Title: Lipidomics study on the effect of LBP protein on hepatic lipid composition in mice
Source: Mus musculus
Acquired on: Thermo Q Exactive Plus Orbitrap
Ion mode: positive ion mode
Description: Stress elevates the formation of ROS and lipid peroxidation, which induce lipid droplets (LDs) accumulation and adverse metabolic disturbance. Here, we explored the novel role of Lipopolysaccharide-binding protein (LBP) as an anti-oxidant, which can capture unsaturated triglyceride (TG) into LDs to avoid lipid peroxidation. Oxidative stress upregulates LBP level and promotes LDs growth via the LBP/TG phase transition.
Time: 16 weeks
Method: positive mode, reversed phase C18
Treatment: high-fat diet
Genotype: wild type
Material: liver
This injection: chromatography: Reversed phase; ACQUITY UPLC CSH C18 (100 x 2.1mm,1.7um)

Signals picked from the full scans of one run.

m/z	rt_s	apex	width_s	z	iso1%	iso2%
356.9109	586	1.2e5	8	-	-	-
424.8985	586	9.7e4	7	-	-	-
288.9231	587	5.4e5	10	-	-	-
750.5466	587	4.0e5	7	1	61	-
226.9525	587	3.3e5	10	-	-	-
661.4842	587	2.3e5	7	-	-	-
220.9355	587	2.1e5	28	-	-	-
304.8956	587	1.9e5	10	-	-	-
677.4588	587	1.2e5	5	-	-	-
776.5233	587	1.1e5	5	-	-	-
772.5270	587	9.8e4	7	-	-	-
626.5397	587	9.7e4	12	-	-	-
295.9578	587	8.6e4	5	-	-	-
413.2682	587	8.2e4	11	-	-	-
637.4840	588	4.8e5	6	-	-	-
742.5779	588	3.2e5	6	-	-	-
755.5454	588	1.6e5	5	-	-	-
656.5263	588	1.5e5	11	-	-	-
816.5921	590	1.7e6	5	1	53	-
810.5088	590	1.3e6	7	1	48	-
932.6258	590	7.4e5	7	1	62	35
937.5819	590	4.8e5	5	-	-	-
818.2827	590	4.0e5	5	1	73	-
915.5990	590	2.4e5	5	-	-	-
804.4937	590	2.2e5	5	-	-	-
872.4774	590	1.6e5	6	-	-	-
879.4974	590	1.5e5	6	-	-	-
909.5518	590	1.2e5	14	-	-	-
876.8030	591	8.8e5	10	-	-	-
862.5593	591	4.9e5	8	1	41	-
655.5692	591	4.4e5	7	-	-	-
243.1602	591	1.4e5	28	-	-	-
325.2020	591	9.9e4	16	-	-	-
911.5663	592	1.2e6	7	1	39	-
893.6519	592	7.2e5	8	1	67	-
780.6378	592	3.7e5	35	-	-	-
933.5457	592	3.6e5	5	-	-	-
820.6248	592	2.7e5	11	-	-	-
202.6477	592	2.6e5	5	-	-	-
892.6558	592	2.5e5	7	-	-	-
283.1914	592	2.5e5	47	-	-	-
902.5783	592	2.4e5	5	-	-	-
1006.4830	592	1.9e5	8	-	-	-
356.3535	592	1.5e5	27	-	-	-
213.1494	592	1.2e5	28	-	-	-
271.1550	592	1.1e5	30	-	-	-
209.1181	592	1.1e5	30	-	-	-
330.3014	592	1.1e5	24	-	-	-
208.8982	594	1.6e6	7	-	-	-
1273.8870	594	1.2e6	5	2	98	-
208.9046	594	1.1e6	5	-	-	-
845.5906	594	1.0e6	5	2	79	-
844.5835	594	9.3e5	5	2	55	-
889.5842	594	7.7e5	7	1	65	45
914.5429	594	7.4e5	7	1	56	64
918.5567	594	6.7e5	7	1	66	27
436.7790	594	6.2e5	7	2	51	-
941.5651	594	5.9e5	8	1	59	-
878.6411	594	5.9e5	5	-	-	-
853.5785	594	5.0e5	5	-	-	-
214.1430	594	4.8e5	7	-	-	-
934.5302	594	4.5e5	5	1	67	-
900.5729	594	4.5e5	8	-	-	-
986.5435	594	4.3e5	7	1	46	-
887.5691	594	3.5e5	10	1	86	-
256.2644	594	3.0e5	47	-	-	-
1641.1706	594	2.7e5	5	-	-	-
954.5529	594	2.6e5	8	1	95	-
214.3939	594	2.3e5	7	-	-	-
325.2386	594	2.3e5	31	-	-	-
849.5608	594	2.2e5	7	-	-	-
930.5532	594	2.2e5	5	-	-	-
600.5224	594	2.1e5	42	-	-	-
202.6535	594	1.9e5	5	-	-	-
283.2641	594	1.8e5	10	-	-	-
214.3999	594	1.8e5	5	-	-	-
516.4278	594	1.7e5	28	-	-	-
228.1060	594	1.7e5	30	-	-	-
1054.5306	594	1.7e5	7	-	-	-
281.2121	594	1.5e5	33	-	-	-
446.3496	594	1.4e5	14	-	-	-
265.1444	594	1.4e5	12	-	-	-
370.2965	594	1.3e5	14	-	-	-
233.1909	594	1.3e5	19	-	-	-
232.1173	594	1.3e5	24	-	-	-
758.2262	594	1.3e5	28	-	-	-
483.3702	594	1.2e5	27	-	-	-
280.2645	594	1.2e5	23	-	-	-
263.1651	594	1.2e5	30	-	-	-
247.1700	594	1.1e5	20	-	-	-
342.3007	594	1.1e5	16	-	-	-
401.3429	594	1.1e5	15	-	-	-
489.3998	594	1.1e5	15	-	-	-
798.6035	595	1.7e6	11	1	49	16
882.5996	595	6.0e5	8	-	-	-
831.5783	595	5.7e5	8	2	64	-
883.6059	595	5.5e5	5	-	-	-
992.5608	595	5.5e5	8	1	72	-
822.6026	595	3.6e5	8	1	69	-
976.5371	595	3.3e5	7	-	-	-
